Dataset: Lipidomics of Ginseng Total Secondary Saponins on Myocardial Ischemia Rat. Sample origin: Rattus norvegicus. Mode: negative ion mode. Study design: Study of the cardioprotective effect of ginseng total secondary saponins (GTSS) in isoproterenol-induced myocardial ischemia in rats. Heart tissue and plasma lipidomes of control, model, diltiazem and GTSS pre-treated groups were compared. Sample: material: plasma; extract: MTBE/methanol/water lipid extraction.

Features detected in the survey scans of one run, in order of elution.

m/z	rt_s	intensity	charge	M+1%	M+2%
1017.812	889	2.1e3	-	-	-
843.474	889	1.4e3	-	-	-
847.583	890	2.4e3	-	-	-
777.484	890	2.1e3	-	-	-
783.501	890	1.7e3	-	-	-
832.597	893	1.9e3	-	-	-
817.536	894	1.9e3	-	-	-
850.666	894	1.3e3	-	-	-
937.709	895	7.5e3	1	64	24
964.728	895	6.9e3	-	-	-
885.504	895	7.9e2	-	-	-
610.374	896	8.6e3	-	-	-
990.744	896	2.7e3	1	50	-
846.681	896	2.3e3	-	-	-
940.709	896	1.9e3	-	-	-
816.510	897	4.9e3	-	-	-
821.568	897	1.8e3	-	-	-
790.583	897	1.5e3	-	-	-
861.700	898	2.8e3	-	-	-
856.613	898	2.2e3	-	-	-
678.501	898	1.7e3	-	-	-
786.519	898	1.5e3	-	-	-
843.552	898	1.4e3	-	-	-
963.725	899	5.3e3	-	-	-
725.511	899	3.6e3	-	-	-
804.564	899	1.9e3	-	-	-
973.753	900	2.0e3	-	-	-
846.561	900	1.6e3	-	-	-
828.580	904	3.2e3	1	62	-
690.509	904	2.1e3	-	-	-
851.565	905	3.2e3	-	-	-
418.294	905	1.2e3	-	-	-
844.565	906	4.4e3	-	-	-
914.711	906	2.5e3	-	-	-
850.484	906	2.2e3	-	-	-
793.534	906	1.3e3	-	-	-
922.582	907	4.0e3	-	-	-
856.666	907	2.1e3	-	-	-
719.534	907	2.1e3	-	-	-
828.502	907	1.6e3	-	-	-
817.515	907	1.3e3	-	-	-
716.491	907	1.3e3	-	-	-
940.728	908	4.4e3	-	-	-
847.584	908	2.6e3	-	-	-
923.737	908	2.2e3	-	-	-
600.345	908	1.6e3	-	-	-
776.480	909	3.6e3	1	36	-
913.708	909	3.3e3	-	-	-
819.551	909	2.4e3	-	-	-
854.573	909	1.4e3	-	-	-
760.496	909	8.3e2	-	-	-
741.498	910	3.3e3	-	-	-
845.568	910	3.1e3	-	-	-
883.495	910	3.1e3	-	-	-
832.664	910	1.8e3	-	-	-
742.540	911	1.7e3	-	-	-
716.548	911	1.2e3	-	-	-
1013.831	912	6.6e3	1	55	-
600.391	912	4.8e3	-	-	-
967.745	912	1.4e3	-	-	-
740.494	913	8.0e3	-	-	-
853.579	913	5.5e3	-	-	-
923.585	913	2.6e3	-	-	-
832.443	913	9.0e2	-	-	-
852.500	915	5.8e3	-	-	-
801.503	915	5.8e3	-	-	-
828.555	915	5.5e3	1	56	-
832.497	915	4.2e3	-	-	-
749.525	916	8.3e3	-	-	-
805.478	916	5.8e3	1	53	-
894.550	916	3.9e3	-	-	-
870.549	916	3.2e3	1	75	-
783.499	916	2.2e3	-	-	-
896.773	916	2.0e3	-	-	-
792.533	918	3.7e3	-	-	-
949.754	918	3.1e3	-	-	-
611.377	918	2.6e3	-	-	-
800.487	918	2.6e3	-	-	-
939.724	919	6.0e3	-	-	-
966.744	919	3.7e3	1	64	-
418.294	919	1.4e3	-	-	-
899.737	921	6.1e3	1	51	-
719.535	921	1.3e3	-	-	-
889.708	922	5.1e3	1	72	-
916.727	922	4.5e3	-	-	-
747.483	922	9.7e2	-	-	-
915.725	924	3.3e3	-	-	-
816.534	925	3.9e3	-	-	-
820.565	925	2.6e3	-	-	-
846.560	925	2.2e3	-	-	-
927.682	925	2.0e3	-	-	-
673.483	925	1.9e3	-	-	-
831.480	925	1.8e3	-	-	-
836.567	925	1.8e3	-	-	-
883.494	928	2.6e3	-	-	-
976.837	929	3.6e3	-	-	-
853.504	929	2.6e3	-	-	-
850.483	929	1.5e3	-	-	-
861.699	930	2.1e3	-	-	-
847.648	930	1.7e3	-	-	-
783.501	930	1.3e3	-	-	-
829.582	930	1.1e3	-	-	-
805.478	931	6.6e3	-	-	-
777.484	931	1.6e3	-	-	-
801.503	932	6.6e3	1	41	-
819.553	932	1.5e3	-	-	-
418.293	936	1.4e3	-	-	-
843.476	938	1.1e3	-	-	-
905.579	939	1.2e3	-	-	-
747.481	940	7.3e2	-	-	-
600.391	941	6.3e3	-	-	-
818.473	941	2.3e3	-	-	-
976.838	943	6.9e3	-	-	-
828.555	944	8.3e3	-	-	-
940.648	944	3.0e3	-	-	-
601.394	944	2.9e3	-	-	-
836.568	944	1.8e3	-	-	-
832.444	944	1.4e3	-	-	-
830.563	944	1.3e3	-	-	-
716.474	945	5.4e3	-	-	-
950.820	945	2.8e3	-	-	-
977.842	946	2.7e3	-	-	-
627.410	946	2.4e3	-	-	-
845.493	946	2.3e3	-	-	-
939.644	947	5.7e3	-	-	-
806.481	947	3.0e3	-	-	-
873.466	947	1.7e3	-	-	-
792.533	950	3.3e3	-	-	-
748.570	952	1.1e3	-	-	-
901.752	953	4.7e3	-	-	-
610.419	953	2.3e3	-	-	-
804.564	953	1.5e3	-	-	-
891.723	954	6.9e3	1	64	-
918.743	954	6.2e3	-	-	-
917.738	956	2.5e3	-	-	-
944.758	956	2.1e3	-	-	-
846.680	957	2.1e3	-	-	-
832.611	957	1.6e3	-	-	-
782.497	959	3.9e3	-	-	-
678.503	959	1.5e3	-	-	-
776.480	960	3.2e3	-	-	-
879.597	960	1.6e3	-	-	-
801.503	962	5.2e3	-	-	-
968.824	962	4.5e3	1	78	-
845.568	962	1.8e3	-	-	-
895.551	962	1.3e3	-	-	-
904.576	963	2.7e3	-	-	-
842.472	964	2.1e3	-	-	-
856.613	964	1.0e3	-	-	-
964.837	965	2.1e3	-	-	-
742.500	965	2.0e3	-	-	-
942.808	966	2.3e3	-	-	-
832.441	966	1.5e3	-	-	-
818.473	967	2.0e3	-	-	-
836.566	967	1.4e3	-	-	-
941.639	968	2.2e3	-	-	-
833.499	968	1.2e3	-	-	-
713.456	970	1.0e3	-	-	-
884.519	976	1.6e3	-	-	-
844.565	977	2.0e3	1	59	-
954.848	977	1.9e3	-	-	-
790.583	977	1.4e3	-	-	-
627.409	978	2.8e3	-	-	-
845.493	978	1.6e3	-	-	-
724.491	978	9.7e2	-	-	-
854.579	979	4.9e3	-	-	-
1121.926	979	3.8e3	1	75	-
995.842	979	3.2e3	-	-	-
969.827	980	6.5e3	-	-	-
968.824	980	5.8e3	-	-	-
1095.910	980	4.9e3	1	45	-
1004.868	981	2.7e3	-	-	-
830.562	982	1.9e3	-	-	-
966.853	983	8.9e3	1	83	31
956.824	983	2.8e3	-	-	-
942.808	986	3.0e3	-	-	-
1144.893	987	3.2e3	1	83	-
807.474	987	1.8e3	-	-	-
878.593	988	2.6e3	-	-	-
883.496	988	1.8e3	-	-	-
828.502	988	8.6e2	-	-	-
747.567	989	2.4e3	-	-	-
894.548	989	2.3e3	-	-	-
870.549	989	1.7e3	-	-	-
852.577	989	1.5e3	-	-	-
776.480	991	2.7e3	-	-	-
782.497	991	2.5e3	-	-	-
898.582	991	2.1e3	-	-	-
816.531	991	2.1e3	-	-	-
806.481	991	2.0e3	-	-	-
804.578	992	2.4e3	-	-	-
966.664	992	1.4e3	-	-	-
678.502	993	1.5e3	-	-	-
818.472	994	1.8e3	-	-	-
840.455	994	1.6e3	-	-	-
855.661	997	1.0e3	-	-	-
942.852	998	2.0e3	-	-	-
602.388	1000	3.1e3	-	-	-
610.419	1001	2.1e3	-	-	-
956.823	1002	2.8e3	-	-	-
